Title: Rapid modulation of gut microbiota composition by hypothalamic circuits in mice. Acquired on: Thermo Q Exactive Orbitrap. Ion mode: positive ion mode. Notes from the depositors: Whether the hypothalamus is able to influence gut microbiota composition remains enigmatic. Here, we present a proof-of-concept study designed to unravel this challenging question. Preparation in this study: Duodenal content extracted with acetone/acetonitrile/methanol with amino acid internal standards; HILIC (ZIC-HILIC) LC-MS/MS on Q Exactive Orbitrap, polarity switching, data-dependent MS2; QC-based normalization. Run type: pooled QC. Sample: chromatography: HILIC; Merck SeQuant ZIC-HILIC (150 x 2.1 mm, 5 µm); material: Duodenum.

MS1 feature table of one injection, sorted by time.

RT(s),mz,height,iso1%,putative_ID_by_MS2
822,128.107,2.0e6,-,
822,87.044,2.0e6,-,
822,172.133,1.8e6,-,
822,91.052,1.8e6,-,
822,75.055,1.8e6,-,
822,144.081,1.7e6,-,
822,138.116,1.7e6,-,
822,61.040,1.7e6,-,
825,137.046,1.4e7,8,C5H5N4O+
825,95.060,5.4e6,-,C5H7N2+
825,115.063,1.8e6,-,
829,83.060,6.3e7,-,C4H7N2+
829,81.045,1.8e7,-,
829,64.016,3.3e6,3,
829,132.077,3.2e6,7,
832,100.076,2.3e6,-,
841,83.060,5.1e7,-,
867,287.117,1.6e6,-,C11H19N4O3S+
870,83.060,5.9e7,-,
874,137.046,5.8e6,-,
877,184.073,3.0e8,5,C5H15NO4P+
877,83.060,7.6e7,-,
877,367.139,4.2e7,10,
877,81.045,1.8e7,-,C4H5N2+
877,206.055,5.4e6,5,
877,550.205,3.7e6,15,
886,83.060,6.7e7,-,
890,74.096,3.9e6,-,
890,198.124,1.9e6,9,
893,255.145,5.6e6,12,
896,83.060,5.6e7,-,
896,81.045,1.7e7,5,C4H5N2+
896,90.055,7.2e6,-,
896,322.187,2.2e6,15,
896,100.076,1.8e6,-,
899,203.150,6.2e6,8,C8H19N4O2+
925,319.140,1.8e6,14,C15H19N4O4+
931,292.202,5.1e6,14,C16H26N3O2+
935,90.055,4.4e6,-,
935,260.197,3.0e6,12,H-Lys-Leu-OH; C12H25N3O3 [M+H]+
938,95.060,5.9e6,-,C5H7N2+
938,288.203,3.0e6,12,C12H26N5O3+
941,83.060,5.1e7,5,
951,255.145,1.7e6,11,
960,260.197,2.8e6,12,C12H26N3O3+
960,170.092,2.6e6,8,
960,100.076,2.4e6,-,
964,81.045,1.6e7,-,C4H5N2+
964,259.086,3.0e6,8,C9H15N4O3S+
964,64.016,2.7e6,-,
964,130.159,1.9e6,-,
967,95.060,5.8e6,-,C5H7N2+
970,156.077,6.1e7,7,histidine; C6H9N3O2 [M+H]+
970,165.088,1.5e7,-,
970,74.097,2.8e6,-,
970,110.071,2.3e6,6,C5H8N3+
976,83.060,4.7e7,-,
980,90.055,4.8e6,-,
983,114.066,1.6e7,-,C4H8N3O+
989,83.060,5.8e7,5,
989,100.076,2.1e6,-,
992,175.119,7.7e7,7,Arginine; C6H14N4O2 [M+H]+
992,185.127,4.1e6,-,
1002,81.045,1.4e7,-,C4H5N2+
1002,95.060,5.2e6,-,C5H7N2+
1002,257.124,1.7e6,11,C10H17N4O4+
1002,274.187,1.6e6,11,
1008,227.114,6.0e6,9,C9H15N4O3+
1015,83.060,5.0e7,-,
1018,147.113,4.2e7,7,
1018,81.045,1.4e7,5,
1018,130.086,6.4e6,6,C6H12NO2+
1018,179.128,4.8e6,15,
1018,155.127,2.8e6,-,
1018,357.249,1.9e6,18,
1028,246.181,1.6e6,11,C11H24N3O3+
1031,100.076,2.0e6,-,
1031,130.159,1.9e6,-,
1034,81.045,1.4e7,-,
1041,133.097,2.8e6,6,
1044,90.055,2.4e7,3,
1044,132.102,2.1e7,7,C6H14NO2+
1044,118.086,6.3e6,-,C5H12NO2+
1044,189.160,5.9e6,9,Nepsilon;nepsilon;nepsilon-trimethyllysine; C9H20N2O2 [M+H]+
1044,139.119,1.8e6,-,
1047,83.060,4.9e7,-,
1047,116.071,4.7e6,5,C5H10NO2+
1047,64.016,2.8e6,-,
1047,166.086,2.5e6,-,Phenylalanine; C9H11NO2 [M+H]+
1047,105.042,2.3e6,-,C4H6N2Na+
1047,76.039,2.1e6,2,
1050,81.045,1.4e7,-,
1063,95.060,4.7e6,-,C5H7N2+
1063,74.096,4.2e6,-,
1063,213.098,1.9e6,7,
1073,83.060,4.3e7,-,
1073,137.046,2.6e6,-,
1073,64.016,2.3e6,-,
1073,118.086,2.2e6,-,C5H12NO2+
1073,130.159,1.9e6,-,
1076,246.156,2.5e6,9,C9H20N5O3+
1076,100.076,2.1e6,-,
1079,151.626,3.4e6,15,
1086,95.060,4.5e6,-,C5H7N2+
1086,276.166,2.4e6,10,
1089,64.016,2.2e6,-,
1092,189.135,3.1e6,7,
1095,74.096,4.3e6,-,
1099,83.060,4.4e7,5,
1102,64.016,2.3e6,-,
1102,100.076,2.1e6,-,
1108,248.160,1.9e6,10,
1115,81.045,1.0e7,-,C4H5N2+
1118,74.096,3.6e6,-,
1128,81.045,1.2e7,-,
1131,74.096,4.2e6,-,
1131,84.064,1.9e6,-,
1147,100.076,2.3e6,-,
1150,90.055,1.4e7,3,
1150,132.102,1.2e7,0,
1150,74.096,4.7e6,-,
1150,118.086,3.5e6,-,C5H12NO2+
1150,116.071,3.3e6,5,C5H10NO2+
1150,130.159,2.1e6,-,
1150,76.039,1.9e6,2,
1153,126.103,2.4e6,6,C6H12N3+
1160,84.064,1.9e6,-,
1169,83.060,4.1e7,-,
1169,188.176,3.6e6,10,C9H22N3O+
1182,132.102,3.8e6,-,
1186,137.046,2.0e6,-,
1186,130.159,2.0e6,-,
1186,118.086,1.8e6,-,C5H12NO2+
1202,112.087,1.0e7,7,
1211,90.055,5.2e6,-,
1218,83.060,4.2e7,5,
1218,100.076,2.6e6,-,
1227,95.060,3.9e6,-,C5H7N2+
1234,64.016,2.4e6,-,
1237,81.045,1.2e7,-,
1237,167.013,2.9e6,5,
1237,137.046,2.0e6,-,
1247,90.055,7.0e6,-,
1247,132.102,6.0e6,-,
1247,74.096,4.3e6,-,
1247,118.086,1.9e6,-,C5H12NO2+
1253,100.076,2.7e6,-,
1266,100.076,2.7e6,-,
1269,83.060,4.2e7,5,
1269,81.045,1.3e7,-,
1269,64.016,2.4e6,-,
1285,90.055,2.0e6,-,
1288,83.060,3.5e7,-,
1298,130.159,1.9e6,-,
1305,89.107,3.2e6,5,
1314,89.107,3.6e6,4,C4H12N2 [M+H]+
1318,81.045,1.3e7,-,C4H5N2+
1318,144.982,1.9e6,-,
1321,83.060,4.0e7,5,
1324,74.096,4.2e6,-,
1327,105.042,2.4e6,-,C4H6N2Na+
1363,64.016,2.2e6,-,
1366,81.045,1.1e7,-,
1372,83.060,4.3e7,-,
1372,81.045,1.3e7,-,
1372,74.096,4.5e6,-,
1408,90.055,2.0e6,-,
1411,100.076,2.6e6,-,
1418,64.016,2.1e6,-,
1421,74.096,4.4e6,-,
1421,184.985,1.6e6,5,
1447,83.060,4.2e7,-,
1447,81.045,1.2e7,5,C4H5N2+
1447,130.159,2.0e6,-,
1447,144.982,1.8e6,-,
1450,95.060,4.3e6,-,C5H7N2+
1456,74.097,3.8e6,-,
1466,90.055,1.9e6,-,
1476,74.096,4.1e6,-,
1476,130.159,1.9e6,-,
1479,84.064,2.3e6,-,
1489,95.060,4.2e6,-,C5H7N2+
1498,83.060,4.9e7,-,
1501,64.016,2.6e6,-,
1501,132.102,2.3e6,-,
1505,90.055,1.9e6,-,
1518,81.045,1.2e7,5,
1521,90.055,1.8e6,-,
1531,83.060,5.0e7,-,
1544,83.060,5.0e7,-,
1547,81.045,1.6e7,5,
1550,64.016,2.1e6,-,
1559,83.060,5.6e7,-,
1559,81.045,1.6e7,-,C4H5N2+
1559,105.042,2.9e6,4,C4H6N2Na+
1559,64.016,2.6e6,-,
1572,74.096,2.2e6,-,
1572,90.055,1.8e6,-,
1588,81.045,1.8e7,0,C4H5N2+
1601,74.096,2.0e6,-,
